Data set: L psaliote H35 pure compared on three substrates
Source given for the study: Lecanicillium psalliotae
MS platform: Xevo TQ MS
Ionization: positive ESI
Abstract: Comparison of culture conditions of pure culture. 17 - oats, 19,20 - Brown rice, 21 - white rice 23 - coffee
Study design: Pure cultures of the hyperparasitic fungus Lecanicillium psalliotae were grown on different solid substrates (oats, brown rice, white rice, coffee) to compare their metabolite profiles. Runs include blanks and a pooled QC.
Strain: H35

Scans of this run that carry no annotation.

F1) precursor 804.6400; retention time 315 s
strong (>30%): 621.4843 745.4802
medium (5-30%): 184.0762 492.9500 501.3207 502.3165 502.3430 504.3333 548.7377 556.3491 599.5181 600.4800 600.5082 622.4900 657.2124 746.4769 747.4824 767.1490
weak (<5%): 125.0954 424.3216 479.3200 524.3389 588.9746 599.4918 623.4971 679.2323 740.5463 758.4636

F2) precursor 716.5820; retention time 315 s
strong (>30%): 575.5015
medium (5-30%): 576.4893 576.5136
weak (<5%): 145.1021 279.2009 299.8101 304.0161 310.3438 396.2938 431.7556 438.2620 444.8349 486.2193 501.9087 504.1398 521.7426 530.5626 545.6022 560.2345 575.6426 577.5109 578.5026 580.8661 599.4964 601.5229 616.5106 619.5405 697.5622

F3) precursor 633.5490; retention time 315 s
strong (>30%): 265.0652 309.0962
medium (5-30%): 102.0701 111.0401 149.0195 149.0291 184.0749 237.0710 245.9283 261.2265 266.0683 289.1330 310.0999 383.0319 418.4996 430.7055 447.3282 474.1522 483.9256 490.1995 505.0186 510.5797 514.6872 532.2598 536.0706 557.7039 595.1092 599.4942

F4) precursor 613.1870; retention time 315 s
strong (>30%): 156.1307 179.1795 217.1098 249.1873 282.0510 289.1175 290.1226 299.1892 331.2553 357.0580 410.0566 420.1234 457.7057 467.3751 469.9134 479.5685 489.3587 497.0043 497.5664 504.6623 510.1802 510.8155 516.3298 528.1094 529.2292 567.3796 571.2474 597.4820

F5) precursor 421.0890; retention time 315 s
strong (>30%): 97.9663 135.0447 137.1289 166.9987 170.0182 173.1100 184.0750 185.0700 213.0161 243.2094 256.9586 283.0851 303.2180 307.1514 309.7636 309.8543 317.3528 318.1797 333.8296 336.0127 336.9215 338.1725 339.1263 341.2687 363.9562 364.9698 380.1039 383.2511

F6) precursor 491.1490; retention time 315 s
strong (>30%): 491.1525
medium (5-30%): 182.0127 307.0177 311.1241 318.7931 322.7818 324.9625 367.0187 367.0966 368.0919 369.7295 380.8163 407.8095 408.1206 408.7128 410.1267 410.1449 411.1317 411.1515 411.1760 412.1147 412.1895 424.9524 445.1486 473.1421
weak (<5%): 162.9954 252.9605 342.0120

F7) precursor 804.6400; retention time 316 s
strong (>30%): 599.5102 621.4850 622.4811 745.4792
medium (5-30%): 155.0732 184.0693 184.0798 248.0467 289.1218 502.3270 525.4617 623.4862 746.4830
weak (<5%): 74.0347 177.1176 273.1350 500.3083 503.3490 550.5688 600.5276 616.5379 623.5203 637.6063 654.0579 695.4175 745.2870 747.4783 785.5941

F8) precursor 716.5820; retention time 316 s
strong (>30%): 575.5016
medium (5-30%): 184.0784 576.4902 576.5120 577.5113 685.0290
weak (<5%): 89.0647 139.0010 193.0418 300.1265 339.1662 339.2943 352.1776 363.0667 392.0861 438.3987 471.0827 547.0129 554.8328 555.7654 575.7587 575.8011 578.8448 594.0046 599.4741 619.5167 635.9862 699.1101

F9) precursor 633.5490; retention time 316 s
strong (>30%): 58.0414 95.0844 155.0641 184.0697 184.0909 212.0605 239.0853 265.0708 309.0936 309.1094 310.0906 353.1682 378.0216 397.0283 412.9985 449.7168 463.5551 477.0516 502.3222 505.1231 508.3601 546.2093 573.4832 590.4480 591.3693 600.5025 601.0223 629.4520

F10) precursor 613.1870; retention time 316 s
strong (>30%): 121.0998 283.0481 309.0820 313.8080 337.2706 338.2872 385.1341 433.8418 495.2133 504.3401 511.9825 513.0955 517.3373 538.0941 575.2592 575.7077 597.4708 598.4995 611.3177
medium (5-30%): 174.1353 277.2093 287.9191 315.0295 353.3159 412.1724 574.2405 575.3895 590.8740

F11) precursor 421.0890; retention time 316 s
strong (>30%): 105.0782 155.0685 173.1272 184.0724 192.0655 243.0718 260.7820 273.1204 280.9840 286.1054 302.1372 304.2246 308.1157 319.1999 322.1027 326.0885 331.1615 333.8260 335.0132 337.9992 338.8466 341.2608 355.9300 373.2071 376.6977 380.9195 382.2462 383.2748

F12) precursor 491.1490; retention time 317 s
strong (>30%): 386.0985 411.1797 473.1360 491.1456
medium (5-30%): 133.0800 169.0164 242.0775 254.1329 257.1688 262.1905 279.2334 311.1133 318.7964 324.8585 325.0411 367.1035 369.1087 369.8218 385.0897 385.9226 388.6528 408.1288 409.1248 411.1478 412.1138 433.7989 448.2841 453.1684
